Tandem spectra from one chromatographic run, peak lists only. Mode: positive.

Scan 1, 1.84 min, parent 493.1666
134.032 (87), 250.080 (100), 266.076 (56), 487.002 (7)

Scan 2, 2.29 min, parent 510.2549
86.097 (28), 132.102 (100), 151.075 (6), 153.091 (1), 158.867 (1), 163.075 (3), 171.101 (5), 179.069 (2), 181.085 (6), 197.080 (3), 199.096 (3), 217.107 (14), 233.101 (2), 462.913 (1)

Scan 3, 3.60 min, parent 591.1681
50.048 (2), 75.890 (3), 91.980 (2), 185.042 (4), 205.048 (5), 249.052 (9), 267.063 (15), 321.058 (17), 331.893 (3), 333.793 (3), 335.326 (6), 335.368 (7), 429.112 (63), 591.164 (100)

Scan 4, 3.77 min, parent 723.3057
97.029 (4), 109.101 (10), 137.096 (48), 147.080 (5), 155.106 (5), 165.091 (78), 166.094 (4), 174.009 (4), 183.102 (33), 201.112 (100), 202.116 (5), 211.096 (12), 262.182 (4), 445.132 (4)

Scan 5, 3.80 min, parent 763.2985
343.136 (3), 385.147 (100), 401.142 (37), 402.145 (11), 403.145 (11), 468.056 (3), 510.703 (3), 650.453 (3), 704.709 (3), 747.523 (5)

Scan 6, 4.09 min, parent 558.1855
119.049 (18), 131.049 (83), 137.060 (49), 138.063 (12), 151.075 (31), 158.997 (15), 161.060 (39), 163.075 (100), 164.079 (16), 175.075 (14), 179.070 (40), 207.102 (18), 277.037 (13), 289.083 (30), 295.048 (13), 305.070 (26), 309.109 (20), 311.044 (13), 311.124 (14), 323.080 (28), 331.153 (17), 558.185 (50)

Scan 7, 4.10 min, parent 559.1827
119.049 (2), 131.049 (11), 132.052 (3), 137.060 (5), 151.075 (4), 158.996 (2), 161.059 (3), 163.075 (11), 164.078 (4), 179.070 (4), 180.073 (2), 207.101 (3), 277.039 (2), 289.083 (3), 305.072 (2), 309.114 (2), 311.127 (2), 323.079 (2), 332.155 (2), 335.332 (2), 397.125 (3), 559.180 (100)

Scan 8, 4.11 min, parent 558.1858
85.029 (9), 131.049 (18), 137.060 (40), 145.050 (6), 147.044 (7), 151.076 (18), 161.060 (18), 163.075 (100), 175.075 (9), 177.091 (18), 179.070 (19), 181.086 (8), 189.091 (14), 207.102 (58), 219.101 (10), 221.117 (9), 287.128 (19), 311.126 (18), 313.143 (19), 331.153 (45), 343.154 (15), 558.180 (12)

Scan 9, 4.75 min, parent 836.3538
93.070 (2), 94.066 (2), 95.049 (3), 107.086 (2), 111.044 (1), 121.065 (1), 135.080 (11), 139.076 (1), 145.065 (1), 161.044 (2), 163.075 (68), 181.086 (100), 339.106 (2), 343.153 (1), 357.117 (1), 361.164 (2)

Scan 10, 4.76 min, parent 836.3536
93.070 (1), 94.066 (2), 95.050 (3), 107.086 (2), 121.065 (1), 125.024 (1), 135.080 (11), 139.075 (1), 145.065 (1), 161.044 (3), 163.075 (66), 180.101 (1), 181.086 (100), 339.107 (2), 343.154 (1), 357.116 (1), 361.165 (2)

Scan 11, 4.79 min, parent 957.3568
163.075 (2), 181.085 (3), 199.021 (3), 201.037 (5), 203.068 (3), 217.047 (9), 221.079 (4), 235.058 (2), 319.116 (9), 381.115 (100), 382.211 (1), 395.094 (9), 464.713 (1), 469.297 (1), 483.183 (70), 497.162 (17), 543.369 (1), 746.387 (1)

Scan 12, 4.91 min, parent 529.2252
81.070 (3), 123.117 (7), 137.096 (1), 151.111 (2), 163.075 (1), 165.091 (2), 169.122 (4), 187.133 (2), 201.112 (2), 203.068 (1), 243.046 (4), 244.051 (3), 245.051 (2), 245.059 (2), 246.067 (2), 247.066 (3), 363.105 (9), 425.141 (13), 426.145 (28), 427.147 (100), 465.173 (1)

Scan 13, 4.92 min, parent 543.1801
98.976 (5), 163.076 (7), 173.013 (8), 181.086 (7), 201.006 (7), 237.043 (9), 255.054 (6), 261.066 (5), 279.054 (100), 293.069 (18), 297.064 (86), 301.058 (5), 309.094 (6), 311.080 (11), 321.064 (34), 339.075 (48), 339.114 (5), 351.075 (7), 353.091 (8), 381.083 (7), 441.114 (50), 543.183 (87)

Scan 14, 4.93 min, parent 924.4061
85.029 (1), 93.070 (2), 94.066 (1), 95.049 (3), 107.086 (2), 109.029 (6), 127.039 (6), 135.080 (16), 139.075 (2), 145.065 (2), 163.075 (82), 168.984 (1), 169.050 (3), 180.102 (1), 181.086 (100), 187.059 (3), 205.071 (38), 361.164 (4), 367.138 (2), 383.133 (3), 401.143 (1)

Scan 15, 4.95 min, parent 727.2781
75.073 (1), 97.028 (1), 123.117 (3), 124.120 (1), 169.122 (5), 170.125 (2), 175.822 (2), 187.132 (2), 201.112 (3), 202.116 (3), 207.067 (1), 265.934 (1), 270.765 (2), 324.860 (1), 369.225 (2), 370.233 (4), 547.182 (2), 549.229 (12), 551.245 (59), 683.293 (3), 709.266 (5), 727.277 (100)

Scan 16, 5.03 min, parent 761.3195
130.030 (1), 285.923 (1), 406.475 (1), 432.037 (1), 553.262 (65), 554.422 (1), 581.258 (2), 597.255 (1), 611.267 (1), 637.246 (1), 693.273 (1), 711.283 (24), 729.293 (5), 743.308 (6), 761.320 (100)

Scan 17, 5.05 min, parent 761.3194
553.262 (64), 601.815 (3), 711.284 (21), 729.291 (5), 743.300 (5), 761.320 (100)

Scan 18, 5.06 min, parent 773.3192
79.056 (2), 139.040 (2), 169.122 (5), 327.144 (4), 328.146 (4), 421.345 (2), 456.127 (2), 466.181 (6), 485.501 (2), 533.236 (37), 551.247 (33), 559.603 (3), 619.232 (4), 640.328 (2), 709.267 (100), 741.289 (10), 773.320 (55)

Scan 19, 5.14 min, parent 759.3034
93.894 (3), 102.879 (3), 337.169 (3), 356.915 (3), 551.246 (63), 581.250 (4), 683.292 (4), 709.268 (25), 727.272 (4), 741.291 (5), 747.525 (5), 759.304 (100)

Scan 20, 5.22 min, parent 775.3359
367.137 (1), 391.208 (2), 479.190 (3), 535.252 (3), 536.459 (1), 553.262 (75), 581.257 (6), 597.251 (3), 637.249 (4), 639.237 (2), 647.276 (1), 665.279 (2), 693.274 (3), 711.283 (100), 743.310 (15), 747.603 (1), 775.336 (78)

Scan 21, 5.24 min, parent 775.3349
83.089 (1), 106.899 (1), 296.282 (1), 491.582 (2), 535.251 (3), 549.231 (2), 550.117 (2), 553.262 (72), 581.258 (4), 597.257 (3), 606.724 (2), 607.086 (1), 637.253 (4), 647.270 (3), 652.433 (2), 665.285 (3), 693.277 (4), 698.455 (1), 711.283 (100), 743.310 (12), 775.336 (70)

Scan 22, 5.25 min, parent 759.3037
391.208 (1), 477.170 (1), 533.238 (1), 551.246 (77), 579.240 (2), 595.236 (1), 609.251 (1), 635.228 (1), 663.258 (1), 683.292 (1), 691.257 (2), 709.267 (27), 727.277 (4), 741.294 (7), 759.304 (100)

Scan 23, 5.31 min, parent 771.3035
464.165 (4), 531.220 (39), 533.237 (3), 547.205 (2), 549.230 (37), 577.230 (1), 617.220 (4), 679.261 (1), 707.252 (100), 739.279 (10), 771.304 (48)

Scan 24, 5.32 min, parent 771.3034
119.018 (1), 464.168 (5), 483.143 (1), 531.220 (33), 533.234 (3), 547.205 (2), 549.231 (38), 571.193 (1), 617.221 (3), 679.267 (1), 707.252 (100), 739.277 (10), 771.303 (47)

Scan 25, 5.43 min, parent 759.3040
149.931 (4), 178.949 (4), 192.206 (3), 551.246 (43), 653.251 (4), 709.266 (14), 741.291 (8), 759.304 (100)

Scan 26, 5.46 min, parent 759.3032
105.951 (4), 109.940 (5), 115.855 (4), 116.968 (5), 125.051 (5), 141.029 (6), 247.898 (5), 263.813 (5), 272.303 (5), 551.247 (46), 567.242 (7), 596.165 (6), 695.281 (7), 709.271 (12), 759.303 (100)

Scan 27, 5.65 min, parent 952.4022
97.029 (14), 118.901 (5), 121.065 (9), 135.080 (14), 149.059 (9), 161.044 (6), 163.076 (56), 181.086 (100), 195.066 (49), 257.065 (12), 303.071 (7), 335.379 (14), 335.417 (10), 746.442 (8), 929.123 (8)

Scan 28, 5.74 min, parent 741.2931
77.877 (4), 114.028 (4), 131.049 (4), 177.054 (11), 178.058 (5), 206.853 (4), 219.876 (4), 222.005 (4), 524.189 (5), 551.247 (84), 581.250 (6), 639.258 (6), 741.292 (100)

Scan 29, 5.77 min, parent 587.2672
146.940 (2), 183.027 (5), 219.063 (10), 237.073 (4), 321.131 (3), 379.100 (100), 427.194 (3), 453.172 (7), 481.166 (12), 485.199 (34), 525.992 (3), 578.930 (3), 587.268 (17)

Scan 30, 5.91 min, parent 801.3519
105.858 (4), 343.933 (5), 366.291 (5), 384.426 (5), 551.243 (23), 569.250 (7), 609.063 (5), 660.841 (7), 709.269 (6), 783.338 (10), 801.350 (100)

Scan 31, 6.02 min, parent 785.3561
161.812 (2), 210.814 (2), 212.135 (2), 416.369 (2), 553.263 (15), 674.179 (3), 711.282 (12), 785.356 (100)

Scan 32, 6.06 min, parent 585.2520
60.019 (6), 79.928 (6), 141.075 (8), 183.025 (10), 199.080 (7), 217.047 (65), 235.057 (16), 319.114 (36), 352.176 (11), 377.085 (52), 424.700 (9), 479.152 (100), 585.255 (41)

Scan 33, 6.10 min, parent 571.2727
82.922 (2), 85.918 (2), 96.859 (2), 163.075 (3), 181.011 (2), 183.027 (4), 203.068 (5), 205.084 (2), 221.077 (3), 312.346 (2), 321.176 (2), 335.387 (3), 345.096 (3), 363.105 (100), 381.116 (4), 404.868 (2), 437.178 (5), 455.189 (15), 465.174 (18), 469.204 (28), 531.241 (2), 571.272 (22)

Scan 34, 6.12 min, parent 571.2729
163.075 (2), 181.011 (4), 183.026 (4), 203.068 (3), 205.083 (1), 221.078 (2), 255.084 (2), 305.135 (2), 345.094 (2), 363.105 (100), 395.129 (1), 437.178 (4), 455.189 (1), 465.173 (20), 469.204 (30), 571.272 (17)

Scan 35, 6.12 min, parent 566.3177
82.936 (3), 94.066 (3), 106.930 (2), 107.086 (2), 133.019 (2), 135.080 (11), 135.117 (3), 142.020 (2), 143.019 (2), 143.032 (3), 147.084 (2), 161.044 (3), 163.075 (52), 181.086 (100), 199.098 (3), 216.994 (2), 217.107 (5)

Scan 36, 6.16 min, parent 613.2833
68.047 (5), 96.939 (5), 335.417 (6), 339.880 (5), 356.885 (5), 391.209 (50), 507.870 (5), 508.823 (6), 508.903 (6), 520.622 (5), 531.224 (6), 549.229 (100), 554.399 (6), 613.280 (65)

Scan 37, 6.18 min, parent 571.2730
86.881 (4), 114.004 (4), 204.193 (5), 221.079 (10), 280.128 (4), 291.974 (5), 363.105 (100), 435.172 (5), 435.233 (5), 437.179 (8), 465.173 (48), 469.202 (15), 571.272 (31)

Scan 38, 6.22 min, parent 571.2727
167.831 (2), 183.027 (4), 203.068 (5), 221.079 (5), 247.057 (3), 299.013 (2), 363.105 (100), 395.130 (5), 437.177 (3), 465.174 (26), 469.204 (34), 564.616 (2), 571.272 (23)

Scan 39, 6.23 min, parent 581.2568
224.982 (5), 391.207 (9), 549.233 (11), 581.256 (100)

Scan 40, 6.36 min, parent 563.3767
68.990 (3), 109.117 (3), 131.107 (4), 139.844 (4), 177.088 (97), 189.027 (5), 193.120 (10), 207.099 (100), 223.130 (51), 253.140 (77), 283.151 (24), 301.167 (5), 310.351 (4), 329.193 (20), 369.225 (6), 463.020 (5)

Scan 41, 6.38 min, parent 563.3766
64.971 (4), 131.106 (4), 174.101 (4), 177.088 (100), 183.038 (4), 193.120 (14), 207.099 (91), 219.003 (4), 223.130 (44), 253.140 (67), 283.151 (23), 299.123 (4), 329.193 (15), 369.223 (4), 474.283 (4), 497.709 (4), 549.258 (4)

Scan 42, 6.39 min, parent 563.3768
58.903 (3), 65.992 (3), 75.035 (3), 82.101 (3), 82.929 (4), 177.088 (80), 193.120 (10), 207.099 (100), 214.833 (4), 223.130 (44), 253.141 (68), 283.151 (25), 296.130 (4), 303.357 (3), 329.192 (14), 329.743 (4), 369.228 (5), 414.783 (5), 447.131 (3), 453.651 (4), 489.316 (3)

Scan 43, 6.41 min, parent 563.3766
131.106 (4), 177.088 (92), 193.120 (9), 200.975 (3), 206.786 (4), 207.099 (100), 223.130 (51), 253.140 (65), 283.152 (20), 299.182 (6), 329.191 (21), 369.226 (4), 383.813 (4), 412.273 (4), 551.437 (4)

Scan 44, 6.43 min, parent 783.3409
55.903 (6), 76.932 (6), 133.932 (7), 188.212 (6), 237.051 (7), 253.841 (6), 475.539 (6), 551.246 (14), 709.268 (31), 747.723 (8), 783.342 (100)

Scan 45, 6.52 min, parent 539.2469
72.086 (4), 82.935 (5), 138.891 (5), 221.080 (11), 239.087 (7), 255.082 (9), 257.099 (11), 432.720 (6), 437.179 (100), 509.503 (6), 539.246 (20)

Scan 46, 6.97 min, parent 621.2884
54.985 (3), 58.971 (3), 82.944 (3), 94.053 (3), 133.104 (3), 389.193 (14), 465.770 (3), 536.785 (4), 621.288 (100)

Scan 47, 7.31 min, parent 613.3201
82.933 (6), 82.939 (5), 302.317 (7), 401.037 (7), 437.178 (24), 511.252 (100), 554.777 (7), 613.320 (19)

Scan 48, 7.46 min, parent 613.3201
163.075 (1), 181.011 (3), 183.026 (4), 203.068 (4), 205.084 (1), 221.078 (3), 247.056 (1), 255.083 (2), 257.100 (1), 305.136 (2), 335.182 (1), 345.095 (2), 363.105 (100), 437.178 (7), 465.173 (24), 511.251 (22), 613.318 (11)

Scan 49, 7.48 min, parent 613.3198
81.071 (4), 95.086 (4), 109.101 (3), 121.101 (2), 135.116 (2), 183.026 (4), 203.068 (4), 205.083 (2), 221.079 (4), 259.205 (2), 261.220 (3), 335.181 (9), 335.258 (5), 337.274 (2), 363.105 (100), 437.180 (7), 465.111 (3), 465.173 (38), 511.251 (20), 521.436 (3), 595.472 (4), 613.319 (14)

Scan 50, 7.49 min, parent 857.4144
101.996 (2), 254.736 (2), 255.961 (2), 325.078 (2), 384.456 (2), 389.699 (2), 551.246 (81), 623.307 (3), 651.538 (2), 681.273 (12), 693.308 (4), 783.339 (48), 839.400 (28), 857.413 (100)

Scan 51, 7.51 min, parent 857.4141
135.139 (5), 163.993 (6), 177.156 (5), 193.888 (6), 202.872 (6), 352.959 (6), 468.402 (6), 513.539 (7), 551.247 (88), 592.769 (6), 608.054 (6), 681.276 (12), 695.325 (7), 783.335 (38), 839.400 (21), 857.413 (100)

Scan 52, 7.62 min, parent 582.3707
60.045 (2), 71.086 (3), 82.945 (3), 118.038 (2), 203.261 (2), 250.820 (2), 271.870 (2), 281.294 (2), 282.278 (4), 299.306 (3), 327.079 (3), 378.412 (2), 397.156 (12), 397.366 (3), 467.234 (29), 537.313 (100), 564.536 (3)

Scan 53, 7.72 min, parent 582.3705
60.045 (3), 71.086 (2), 82.938 (1), 82.944 (2), 137.990 (1), 154.805 (1), 161.094 (1), 262.254 (1), 280.263 (1), 281.293 (2), 282.279 (4), 299.306 (3), 327.077 (3), 369.719 (1), 397.157 (13), 467.234 (30), 526.695 (2), 537.313 (100), 564.537 (4)

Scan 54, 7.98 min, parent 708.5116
59.933 (3), 83.039 (3), 89.060 (3), 110.107 (2), 111.098 (2), 126.103 (3), 277.027 (3), 431.765 (3), 439.204 (11), 495.266 (100), 551.329 (83), 607.392 (89), 607.471 (2), 627.927 (3), 652.490 (3), 663.455 (51)

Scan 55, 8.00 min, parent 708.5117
57.071 (3), 62.945 (3), 163.056 (3), 220.020 (3), 270.029 (3), 293.052 (3), 393.825 (3), 439.201 (12), 443.701 (3), 495.266 (100), 499.738 (3), 551.328 (100), 607.391 (94), 663.453 (72)

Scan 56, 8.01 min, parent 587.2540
98.985 (74), 133.064 (1), 135.080 (13), 155.047 (17), 161.096 (1), 173.096 (1), 177.088 (1), 183.057 (3), 191.106 (2), 211.109 (9), 227.083 (100), 305.115 (2), 361.177 (5)

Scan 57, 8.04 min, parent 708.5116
57.070 (3), 119.132 (3), 398.908 (3), 434.226 (3), 439.206 (14), 495.194 (5), 495.266 (92), 537.425 (3), 551.328 (100), 572.677 (3), 607.390 (85), 663.346 (5), 663.453 (66)

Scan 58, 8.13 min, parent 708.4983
121.065 (10), 131.070 (11), 133.086 (91), 147.081 (7), 165.091 (15), 175.096 (8), 177.112 (32), 191.106 (6), 209.116 (5), 211.132 (4), 221.137 (6), 233.190 (23), 235.131 (5), 259.204 (6), 277.216 (55), 321.242 (12), 495.265 (53), 551.328 (83), 579.339 (6), 607.391 (98), 663.453 (100), 691.462 (36)

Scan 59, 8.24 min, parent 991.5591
85.992 (4), 93.911 (4), 129.054 (4), 347.093 (7), 363.089 (8), 446.041 (6), 627.265 (7), 681.346 (30), 713.336 (12), 753.371 (7), 823.432 (6), 863.477 (14), 865.454 (70), 904.526 (7), 905.485 (89), 921.523 (9), 945.518 (100), 973.545 (21), 991.553 (89)

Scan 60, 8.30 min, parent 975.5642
99.983 (1), 127.052 (1), 171.202 (1), 331.114 (1), 347.093 (1), 375.178 (1), 405.135 (1), 406.411 (1), 468.458 (1), 519.286 (1), 535.289 (1), 681.345 (14), 697.340 (12), 747.755 (1), 813.507 (4), 975.563 (100)

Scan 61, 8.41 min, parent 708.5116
79.010 (3), 184.073 (5), 220.122 (4), 265.783 (3), 371.959 (4), 439.202 (13), 495.266 (100), 551.329 (97), 607.390 (99), 639.305 (4), 663.454 (66)

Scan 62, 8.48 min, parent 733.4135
179.786 (4), 281.270 (5), 379.409 (6), 453.170 (61), 455.187 (27), 471.183 (69), 473.198 (100), 494.197 (6), 638.189 (5)

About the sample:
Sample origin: Valeriana officinalis
Acquired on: Orbitrap Fusion
Run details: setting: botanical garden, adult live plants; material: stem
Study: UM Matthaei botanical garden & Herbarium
